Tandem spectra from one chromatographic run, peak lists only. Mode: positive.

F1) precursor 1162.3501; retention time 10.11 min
ms2 = [(223.048, 11), (237.064, 57), (238.066, 12), (239.078, 11), (285.000, 14), (299.049, 30), (355.061, 100), (356.062, 31), (357.059, 20), (359.021, 29), (360.026, 10), (371.093, 43), (372.095, 18), (373.088, 10), (429.085, 38), (430.085, 22), (431.081, 14), (445.115, 18)]

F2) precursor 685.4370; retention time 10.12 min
ms2 = [(685.437, 100)]

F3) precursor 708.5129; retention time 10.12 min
ms2 = [(439.200, 14), (440.202, 6), (495.264, 81), (496.265, 25), (497.267, 4), (551.326, 100), (552.329, 42), (553.334, 9), (607.390, 99), (608.396, 34), (609.395, 8), (663.454, 67), (664.457, 32), (665.462, 9)]

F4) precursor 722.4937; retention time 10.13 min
ms2 = [(439.199, 3), (495.263, 15), (496.268, 4), (551.325, 16), (552.333, 7), (607.391, 18), (608.398, 6), (663.453, 11), (664.460, 4), (685.437, 100), (686.441, 23)]

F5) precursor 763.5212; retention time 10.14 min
ms2 = [(101.044, 100), (102.101, 25), (457.377, 6), (607.394, 5), (760.628, 7), (760.680, 5)]

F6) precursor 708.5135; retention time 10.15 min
ms2 = [(299.048, 3), (439.197, 13), (440.197, 4), (495.262, 100), (496.265, 25), (497.270, 4), (551.328, 94), (552.331, 40), (553.334, 8), (607.391, 90), (608.397, 42), (609.392, 7), (663.453, 69), (664.454, 26), (665.463, 8)]

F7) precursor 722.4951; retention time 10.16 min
ms2 = [(439.194, 3), (495.262, 15), (496.258, 5), (551.329, 22), (552.327, 5), (607.386, 15), (608.395, 4), (663.449, 10), (664.452, 5), (685.440, 100), (686.441, 22)]

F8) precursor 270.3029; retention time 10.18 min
ms2 = [(85.072, 2), (102.101, 5), (184.186, 6), (186.203, 34), (187.208, 5), (226.239, 4), (268.252, 3), (270.302, 100)]

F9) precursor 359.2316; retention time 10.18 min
ms2 = [(357.206, 5), (357.245, 5), (359.231, 100)]

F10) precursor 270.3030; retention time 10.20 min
ms2 = [(102.101, 3), (114.100, 2), (158.169, 2), (184.186, 4), (185.902, 2), (186.202, 40), (187.208, 6), (226.238, 11), (227.243, 4), (230.123, 3), (254.235, 3), (270.304, 100)]

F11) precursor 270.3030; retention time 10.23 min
ms2 = [(85.071, 4), (100.048, 2), (102.101, 4), (184.187, 4), (186.204, 34), (187.205, 6), (226.238, 9), (268.252, 2), (270.303, 100)]

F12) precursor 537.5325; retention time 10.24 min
ms2 = [(281.282, 18), (282.268, 100), (283.271, 26), (299.295, 25), (300.297, 3), (537.530, 4)]

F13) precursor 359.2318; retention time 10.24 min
ms2 = [(258.902, 8), (357.195, 10), (359.232, 100)]

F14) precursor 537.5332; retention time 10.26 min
ms2 = [(281.283, 14), (282.267, 100), (283.271, 19), (284.275, 3), (299.295, 17), (300.298, 5)]

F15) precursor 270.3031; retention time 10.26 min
ms2 = [(102.102, 4), (184.190, 2), (186.204, 25), (226.237, 11), (227.242, 3), (268.247, 3), (270.303, 100)]

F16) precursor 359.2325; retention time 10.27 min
ms2 = [(359.233, 100)]

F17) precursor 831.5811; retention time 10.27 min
ms2 = [(552.269, 19), (553.279, 60), (554.280, 15), (555.279, 9), (559.515, 4), (829.668, 4), (829.732, 4), (831.581, 100)]

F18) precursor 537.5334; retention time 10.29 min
ms2 = [(281.283, 14), (282.267, 100), (283.271, 20), (299.294, 17), (300.296, 4), (537.533, 3)]

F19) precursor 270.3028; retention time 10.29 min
ms2 = [(97.075, 2), (102.102, 8), (111.092, 2), (142.132, 2), (184.186, 4), (186.203, 45), (187.207, 3), (226.239, 10), (227.241, 3), (268.250, 3), (270.303, 100)]

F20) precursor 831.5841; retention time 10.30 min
ms2 = [(552.276, 19), (553.279, 41), (554.275, 10), (831.584, 100)]

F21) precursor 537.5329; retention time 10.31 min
ms2 = [(281.285, 12), (282.267, 100), (283.269, 17), (299.295, 17), (300.298, 5)]

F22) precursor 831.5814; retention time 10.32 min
ms2 = [(552.274, 17), (553.277, 49), (554.280, 20), (555.301, 3), (831.584, 100)]

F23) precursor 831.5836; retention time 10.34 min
ms2 = [(552.272, 24), (553.278, 52), (554.287, 19), (555.273, 3), (831.584, 100)]

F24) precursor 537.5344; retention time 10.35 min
ms2 = [(264.254, 8), (281.284, 18), (282.269, 100), (283.271, 10), (299.294, 24), (300.298, 3), (355.062, 5), (535.315, 3), (537.532, 6)]

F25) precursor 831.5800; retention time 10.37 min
ms2 = [(480.246, 2), (552.267, 24), (553.280, 54), (554.281, 16), (555.280, 5), (831.580, 100)]

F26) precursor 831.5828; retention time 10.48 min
ms2 = [(552.271, 26), (553.279, 49), (554.283, 16), (555.291, 4), (762.699, 6), (763.693, 3), (831.582, 100)]

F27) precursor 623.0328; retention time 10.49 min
ms2 = [(105.959, 4), (289.933, 8), (309.945, 4), (311.940, 4), (331.939, 8), (351.951, 9), (393.965, 16), (413.972, 11), (415.969, 9), (455.984, 11), (457.980, 5), (475.989, 11), (476.989, 5), (477.986, 27), (540.005, 77), (541.004, 17), (558.016, 17), (623.032, 100)]

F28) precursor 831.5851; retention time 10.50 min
ms2 = [(481.245, 1), (552.274, 20), (553.279, 38), (554.282, 21), (555.292, 3), (762.695, 6), (763.704, 4), (829.552, 1), (829.699, 2), (831.585, 100)]

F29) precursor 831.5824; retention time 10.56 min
ms2 = [(552.273, 20), (553.278, 52), (554.280, 17), (555.280, 4), (762.693, 7), (763.689, 2), (764.700, 2), (831.582, 100)]

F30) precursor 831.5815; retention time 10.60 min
ms2 = [(521.250, 2), (552.271, 17), (553.277, 52), (554.283, 17), (555.288, 3), (762.700, 5), (763.707, 4), (831.582, 100)]

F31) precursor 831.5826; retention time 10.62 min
ms2 = [(552.273, 23), (553.278, 52), (554.284, 18), (555.283, 4), (762.698, 7), (829.694, 2), (831.582, 100)]

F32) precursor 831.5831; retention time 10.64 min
ms2 = [(521.250, 2), (552.276, 16), (553.279, 51), (554.281, 16), (555.281, 5), (762.692, 3), (763.691, 2), (829.685, 2), (831.582, 100)]

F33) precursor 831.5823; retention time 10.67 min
ms2 = [(552.270, 16), (553.279, 54), (554.285, 20), (555.284, 4), (762.699, 7), (763.703, 2), (831.581, 100)]

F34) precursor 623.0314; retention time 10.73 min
ms2 = [(167.982, 6), (289.935, 11), (290.919, 7), (310.335, 8), (331.941, 9), (333.945, 6), (351.951, 7), (393.963, 22), (413.972, 15), (415.968, 11), (455.986, 15), (475.995, 23), (477.984, 24), (540.006, 98), (541.009, 7), (558.015, 33), (621.410, 7), (623.029, 100)]

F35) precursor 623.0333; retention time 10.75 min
ms2 = [(289.932, 8), (291.927, 9), (331.946, 8), (333.941, 10), (351.951, 7), (353.952, 8), (371.963, 9), (393.965, 13), (413.970, 19), (415.966, 13), (455.981, 15), (457.984, 9), (475.990, 22), (477.987, 27), (540.003, 94), (541.013, 13), (558.010, 44), (623.032, 100)]

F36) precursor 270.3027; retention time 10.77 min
ms2 = [(83.058, 2), (102.099, 2), (184.186, 3), (186.203, 26), (187.205, 6), (204.045, 2), (226.239, 12), (227.245, 2), (230.123, 4), (268.251, 2), (270.303, 100)]

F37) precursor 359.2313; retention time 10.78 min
ms2 = [(90.950, 5), (226.937, 3), (357.193, 5), (359.232, 100)]

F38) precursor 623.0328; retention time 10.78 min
ms2 = [(204.961, 5), (289.933, 5), (310.340, 9), (331.944, 16), (393.965, 26), (413.971, 12), (415.971, 8), (455.983, 11), (457.976, 6), (475.986, 12), (477.988, 31), (493.995, 5), (540.004, 76), (541.009, 13), (558.011, 26), (559.132, 6), (621.428, 7), (623.031, 100)]

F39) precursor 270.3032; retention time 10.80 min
ms2 = [(97.074, 2), (100.048, 3), (102.101, 3), (158.169, 2), (184.194, 3), (186.203, 41), (187.205, 4), (226.237, 10), (227.241, 2), (254.232, 2), (268.246, 2), (270.304, 100)]

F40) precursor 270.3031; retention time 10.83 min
ms2 = [(95.058, 3), (97.073, 2), (100.086, 4), (102.101, 5), (103.105, 3), (158.169, 3), (184.189, 6), (186.203, 36), (187.206, 7), (189.095, 2), (226.239, 17), (254.233, 3), (268.149, 3), (268.247, 3), (270.303, 100)]

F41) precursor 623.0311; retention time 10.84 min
ms2 = [(289.934, 9), (290.915, 5), (310.338, 15), (331.946, 12), (351.954, 10), (355.059, 5), (373.955, 6), (393.964, 12), (413.970, 17), (415.968, 10), (455.981, 14), (475.993, 15), (477.983, 23), (540.001, 86), (541.015, 10), (558.017, 28), (620.442, 6), (623.030, 100)]

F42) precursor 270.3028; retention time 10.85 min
ms2 = [(102.101, 7), (148.065, 2), (184.190, 4), (185.193, 2), (186.203, 35), (187.207, 5), (226.239, 14), (227.247, 3), (228.247, 2), (255.128, 2), (268.249, 3), (270.303, 100)]

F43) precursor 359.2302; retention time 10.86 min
ms2 = [(357.189, 6), (357.257, 5), (359.231, 100)]

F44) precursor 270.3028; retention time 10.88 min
ms2 = [(86.067, 2), (102.104, 2), (184.188, 3), (186.204, 35), (187.208, 6), (226.237, 9), (227.238, 3), (228.250, 2), (229.097, 2), (270.303, 100)]

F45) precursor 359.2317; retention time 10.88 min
ms2 = [(90.949, 8), (158.944, 11), (293.129, 6), (357.194, 12), (359.233, 100)]

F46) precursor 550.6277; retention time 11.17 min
ms2 = [(285.000, 7), (550.628, 100)]

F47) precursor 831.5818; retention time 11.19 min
ms2 = [(552.276, 18), (553.278, 43), (554.285, 12), (829.565, 4), (831.580, 100)]

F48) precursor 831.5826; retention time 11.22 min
ms2 = [(355.058, 2), (552.273, 25), (553.280, 50), (554.281, 17), (555.290, 4), (760.554, 2), (829.581, 3), (831.584, 100)]

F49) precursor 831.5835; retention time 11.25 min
ms2 = [(552.271, 25), (553.281, 52), (554.281, 18), (555.280, 8), (829.029, 2), (829.580, 3), (831.583, 100)]

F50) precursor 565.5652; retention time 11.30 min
ms2 = [(226.935, 4), (281.283, 19), (282.267, 93), (283.270, 19), (299.294, 32), (300.299, 6), (309.317, 14), (310.300, 100), (311.303, 30), (327.326, 22), (328.329, 7), (565.562, 7)]

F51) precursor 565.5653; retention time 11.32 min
ms2 = [(281.283, 15), (282.266, 90), (283.271, 17), (299.295, 23), (300.294, 4), (309.317, 19), (310.300, 100), (311.304, 22), (327.329, 20), (565.566, 7)]

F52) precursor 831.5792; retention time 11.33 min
ms2 = [(552.274, 17), (553.277, 41), (554.282, 18), (555.288, 3), (760.560, 3), (828.686, 2), (829.653, 2), (829.698, 3), (831.583, 100)]

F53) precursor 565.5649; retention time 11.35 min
ms2 = [(281.283, 14), (282.267, 93), (283.270, 27), (284.279, 4), (299.294, 34), (300.298, 7), (309.316, 20), (310.300, 100), (311.302, 28), (327.327, 24), (328.331, 5), (563.374, 3), (565.563, 8)]

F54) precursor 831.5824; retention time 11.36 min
ms2 = [(552.276, 19), (553.278, 43), (554.282, 19), (555.287, 2), (556.287, 2), (762.712, 2), (829.696, 2), (831.581, 100)]

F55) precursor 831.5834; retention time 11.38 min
ms2 = [(479.257, 1), (552.272, 18), (553.280, 44), (554.285, 12), (555.290, 2), (829.714, 2), (831.580, 100)]

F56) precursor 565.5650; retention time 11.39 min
ms2 = [(158.943, 5), (226.935, 9), (264.253, 4), (281.285, 17), (282.267, 76), (283.270, 23), (299.297, 25), (300.294, 7), (309.316, 26), (310.302, 100), (311.304, 20), (327.327, 14), (328.330, 5), (562.524, 4), (563.368, 5)]

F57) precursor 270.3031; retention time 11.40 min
ms2 = [(83.055, 2), (102.102, 2), (105.041, 3), (148.074, 3), (165.148, 2), (184.187, 6), (186.204, 26), (187.204, 3), (226.239, 18), (227.240, 4), (270.303, 100)]

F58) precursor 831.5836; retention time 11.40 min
ms2 = [(552.272, 20), (553.279, 56), (554.284, 17), (555.287, 5), (829.714, 2), (831.582, 100)]

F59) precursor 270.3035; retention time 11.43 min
ms2 = [(72.049, 4), (102.100, 4), (184.189, 4), (185.188, 3), (186.204, 35), (187.211, 4), (226.239, 22), (227.243, 4), (270.303, 100)]

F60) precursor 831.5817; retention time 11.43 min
ms2 = [(552.273, 27), (553.280, 52), (554.282, 20), (555.285, 7), (828.672, 2), (829.724, 2), (831.583, 100)]

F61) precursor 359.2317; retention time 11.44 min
ms2 = [(90.951, 7), (226.939, 4), (357.157, 4), (359.232, 100)]

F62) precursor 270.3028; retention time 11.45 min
ms2 = [(128.120, 4), (134.981, 3), (184.187, 2), (186.204, 40), (187.206, 4), (226.237, 15), (268.249, 5), (270.303, 100)]

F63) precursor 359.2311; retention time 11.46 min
ms2 = [(158.941, 6), (226.937, 5), (257.078, 4), (357.194, 15), (359.230, 100)]

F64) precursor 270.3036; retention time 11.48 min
ms2 = [(69.037, 4), (114.105, 3), (158.173, 4), (184.187, 3), (186.202, 31), (226.239, 26), (227.242, 7), (254.229, 3), (268.251, 7), (270.303, 100)]

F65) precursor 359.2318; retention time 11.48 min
ms2 = [(90.949, 4), (203.090, 4), (341.192, 4), (357.194, 8), (359.232, 100)]

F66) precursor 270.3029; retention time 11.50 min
ms2 = [(102.103, 5), (186.204, 29), (187.208, 3), (226.236, 22), (227.236, 4), (270.304, 100)]

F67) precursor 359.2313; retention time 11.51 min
ms2 = [(90.948, 11), (158.943, 8), (226.933, 6), (357.192, 10), (357.254, 6), (359.231, 100)]

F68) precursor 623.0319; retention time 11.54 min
ms2 = [(285.943, 8), (289.927, 8), (331.946, 8), (352.933, 10), (393.965, 27), (394.963, 7), (413.973, 16), (415.966, 16), (455.983, 14), (475.991, 30), (477.985, 38), (478.976, 9), (540.004, 100), (541.013, 10), (558.010, 34), (559.131, 7), (621.430, 8), (623.034, 100)]

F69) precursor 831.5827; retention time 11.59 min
ms2 = [(552.273, 30), (553.278, 64), (554.285, 18), (555.285, 4), (831.581, 100)]

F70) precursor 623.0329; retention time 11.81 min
ms2 = [(182.951, 8), (289.931, 13), (351.956, 9), (353.949, 9), (373.956, 10), (393.962, 23), (395.961, 8), (413.968, 13), (414.985, 8), (415.966, 19), (433.981, 8), (455.979, 38), (457.974, 7), (475.995, 11), (477.983, 26), (540.004, 89), (558.014, 33), (623.029, 100)]

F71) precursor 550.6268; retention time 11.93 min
ms2 = [(298.345, 4), (548.430, 6), (550.626, 100)]

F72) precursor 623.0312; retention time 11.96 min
ms2 = [(262.244, 7), (264.260, 9), (289.934, 8), (331.946, 13), (353.951, 8), (373.953, 8), (393.960, 10), (413.962, 10), (415.972, 10), (455.985, 17), (475.988, 29), (477.986, 30), (540.002, 87), (541.009, 7), (558.012, 33), (619.461, 7), (621.420, 7), (623.030, 100)]

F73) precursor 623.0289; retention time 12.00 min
ms2 = [(289.934, 10), (331.941, 10), (351.952, 10), (353.947, 7), (373.971, 8), (393.964, 12), (413.962, 9), (415.967, 14), (455.983, 15), (457.974, 7), (475.990, 13), (477.983, 28), (478.985, 9), (540.006, 100), (541.010, 10), (558.015, 30), (559.011, 9), (623.030, 85)]

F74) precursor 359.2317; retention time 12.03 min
ms2 = [(90.949, 14), (105.046, 5), (222.969, 4), (223.082, 4), (226.939, 7), (357.194, 16), (359.232, 100)]

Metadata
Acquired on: maXis
Study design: Extracts and solid-phase extraction (SPE) fractions of cyanobacteria (Rivulariaceae) were analysed by LC-MS/MS for molecular networking. The runs include crude extracts, SPE fractions, methanol blanks and QC samples; no treatment comparison is designed.
Sample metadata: method: C18 reversed phase LC-MS/MS, maXis Q-TOF, ESI; run type: blank
Dataset: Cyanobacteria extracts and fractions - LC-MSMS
